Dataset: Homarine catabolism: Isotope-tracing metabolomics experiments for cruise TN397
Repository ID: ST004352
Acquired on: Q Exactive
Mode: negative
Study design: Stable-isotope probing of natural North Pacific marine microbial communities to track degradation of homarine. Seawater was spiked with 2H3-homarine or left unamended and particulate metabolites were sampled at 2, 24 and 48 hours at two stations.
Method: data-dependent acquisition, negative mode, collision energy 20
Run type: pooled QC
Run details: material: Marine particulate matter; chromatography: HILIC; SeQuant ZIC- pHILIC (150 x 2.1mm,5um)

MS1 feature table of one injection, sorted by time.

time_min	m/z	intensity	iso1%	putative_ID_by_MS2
0.06	99.9247	9.9e5	-
0.07	116.9275	1.6e7	-
0.07	80.9640	8.9e6	-
0.07	85.9985	6.9e6	1
0.07	86.0236	3.0e6	4
0.07	66.0086	2.5e6	-
0.07	73.0283	1.1e6	-
0.07	71.0127	1.1e6	-
0.07	72.9919	1.0e6	-
0.07	87.0076	9.9e5	-
0.07	100.0393	7.1e5	-
0.08	90.9702	1.3e7	-
0.08	74.9926	1.2e7	-
0.08	83.0239	7.1e6	3
0.08	132.9834	5.9e6	-
0.08	68.0130	5.1e6	3
0.08	109.0397	4.7e6	5
0.08	148.9611	4.2e6	12
0.08	98.0236	2.9e6	4
0.08	122.0350	2.0e6	6
0.08	95.0240	1.7e6	6
0.08	76.9902	1.7e6	-
0.08	134.9809	1.6e6	-
0.08	75.9934	1.6e6	-
0.08	107.0240	1.6e6	7
0.08	75.0076	1.5e6	-
0.08	82.0287	1.4e6	5
0.08	133.9842	1.4e6	-
0.08	136.0507	1.4e6	7
0.08	96.0080	1.4e6	-
0.08	125.0347	1.4e6	-
0.08	99.0189	1.3e6	-
0.08	65.9973	1.2e6	-
0.08	74.0236	1.2e6	-
0.08	206.9521	1.2e6	-
0.08	97.0396	1.1e6	-
0.08	190.9744	1.1e6	-
0.08	111.0189	1.1e6	-
0.08	134.0351	1.0e6	7
0.08	69.0082	1.0e6	-
0.08	113.0346	9.3e5	-
0.08	137.0347	8.5e5	-
0.08	110.0349	8.3e5	-
0.08	121.0397	7.6e5	6
0.08	114.0186	7.5e5	-
0.08	85.0032	7.5e5	-
0.08	82.0399	7.5e5	-
0.08	89.9798	7.5e5	-
0.08	100.0029	7.1e5	-
0.09	65.0133	2.8e6	3
0.09	91.0290	2.5e6	5
0.09	92.0243	1.9e6	3
0.09	88.0393	1.8e6	-
0.09	148.0508	1.0e6	8	C7H6N3O-
0.09	93.0083	9.5e5	4
0.09	105.0447	8.1e5	-
0.10	107.0352	2.5e6	-
0.10	132.0558	1.2e6	8
0.10	73.0157	1.0e6	-
0.10	145.0512	9.2e5	-	C7H5N4-
0.11	136.9391	1.6e6	-
0.11	61.0167	1.0e6	-
0.12	96.9093	7.5e5	-
0.12	194.9270	6.9e6	-
0.12	61.0173	9.1e5	-
0.13	118.9410	2.8e6	-
0.14	61.9952	5.4e6	-
0.14	216.9092	1.7e6	-
0.15	96.9589	1.2e8	-
0.15	61.9871	1.4e7	-
0.15	98.9632	1.0e6	-
0.15	97.9583	9.8e5	-
0.16	98.9547	5.4e6	-
0.27	80.9640	1.2e6	-
0.27	61.0166	7.3e5	-
0.31	82.0399	1.2e6	6
0.31	80.9640	1.1e6	-
0.31	61.0172	7.7e5	-
0.35	61.0165	7.6e5	-
0.37	61.9871	4.4e6	-
0.40	61.9871	4.5e6	-
0.48	61.0166	9.7e5	-
0.50	82.0399	1.1e6	-
0.54	61.0167	8.4e5	-
0.54	61.9871	3.9e6	-
0.56	61.9871	3.9e6	-
0.59	61.0166	8.0e5	-
0.63	61.9871	4.1e6	-
0.63	61.0166	1.2e6	-
0.64	82.0399	1.2e6	-
0.67	61.9871	3.8e6	-
0.67	61.0173	7.3e5	-
0.69	96.9085	7.5e5	-
0.69	61.9871	3.8e6	-
0.69	61.0167	1.5e6	4
0.69	97.0086	7.1e5	-
0.70	81.0446	7.4e5	-
0.74	61.9871	3.7e6	-
0.80	97.9583	7.3e5	-
0.81	61.9871	3.8e6	-
